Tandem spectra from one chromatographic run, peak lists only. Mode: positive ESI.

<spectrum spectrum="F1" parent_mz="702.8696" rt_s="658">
<mz_array>158.965 226.953 227.955 265.960 294.941 362.930 430.917 431.912 498.903 669.474</mz_array>
<intensity_array>9 100 6 3 14 30 15 3 4 3</intensity_array>
</spectrum>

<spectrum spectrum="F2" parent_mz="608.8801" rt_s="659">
<mz_array>200.953 226.955 265.964 268.944 270.980 333.954 336.930 404.915 472.912 498.891</mz_array>
<intensity_array>73 27 17 22 20 21 100 34 26 19</intensity_array>
</spectrum>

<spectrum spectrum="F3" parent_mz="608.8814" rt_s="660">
<mz_array>135.001 158.968 200.956 226.953 242.928 265.963 336.929 337.939 362.926 404.913</mz_array>
<intensity_array>23 24 100 58 22 72 98 24 34 48</intensity_array>
</spectrum>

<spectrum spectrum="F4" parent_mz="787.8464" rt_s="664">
<mz_array>158.965 174.944 226.954 362.923 410.862 430.918 447.918 508.580 720.452 786.091</mz_array>
<intensity_array>33 21 100 45 22 43 40 24 22 25</intensity_array>
</spectrum>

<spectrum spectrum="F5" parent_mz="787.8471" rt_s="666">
<mz_array>158.958 200.951 226.949 243.940 362.931 378.915 379.901 430.910 446.905 447.901</mz_array>
<intensity_array>42 37 100 34 48 22 25 36 35 40</intensity_array>
</spectrum>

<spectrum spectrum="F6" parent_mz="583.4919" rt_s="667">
<mz_array>107.969 158.964 226.952 239.960 241.080 255.959 297.240 308.993 408.888 583.492</mz_array>
<intensity_array>5 12 13 4 6 4 6 5 5 100</intensity_array>
</spectrum>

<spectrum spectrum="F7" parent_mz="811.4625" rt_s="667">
<mz_array>150.129 226.953 336.929 362.930 401.942 404.919 430.915 447.908 608.881 811.461</mz_array>
<intensity_array>49 100 27 62 49 66 28 27 26 55</intensity_array>
</spectrum>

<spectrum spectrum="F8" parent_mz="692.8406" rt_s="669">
<mz_array>158.963 200.951 216.927 226.953 300.896 336.927 352.893 430.918 472.905 690.669</mz_array>
<intensity_array>19 41 45 100 17 22 19 21 19 17</intensity_array>
</spectrum>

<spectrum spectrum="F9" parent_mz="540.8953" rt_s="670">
<mz_array>129.988 158.968 174.958 200.955 226.953 227.964 228.975 243.940 265.964 308.832</mz_array>
<intensity_array>17 18 12 100 30 17 19 12 11 12</intensity_array>
</spectrum>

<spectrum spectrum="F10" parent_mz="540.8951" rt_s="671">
<mz_array>113.115 158.966 197.977 200.955 216.923 226.952 227.955 265.968 266.972 273.056</mz_array>
<intensity_array>13 13 16 100 14 13 13 23 15 13</intensity_array>
</spectrum>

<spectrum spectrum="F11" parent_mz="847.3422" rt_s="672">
<mz_array>218.933 226.953 227.959 244.927 265.967 430.905 498.901 559.892 566.886 844.474</mz_array>
<intensity_array>22 100 21 23 19 25 30 23 19 22</intensity_array>
</spectrum>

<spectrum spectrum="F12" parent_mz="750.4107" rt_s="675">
<mz_array>158.959 226.947 270.979 430.907 508.551 709.378 710.382 711.371 729.828 748.503</mz_array>
<intensity_array>16 18 14 14 12 100 46 57 12 12</intensity_array>
</spectrum>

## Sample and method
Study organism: Scleractinia
Acquired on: maXis
Preparation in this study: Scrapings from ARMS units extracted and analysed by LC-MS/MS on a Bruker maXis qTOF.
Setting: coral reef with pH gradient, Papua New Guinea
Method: maXis qTOF LC-MS
Material: ARMS unit scrapings
Data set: Papua New Guinea pH gradient ARMS
Tags: marine, coral, ARMS
Accession: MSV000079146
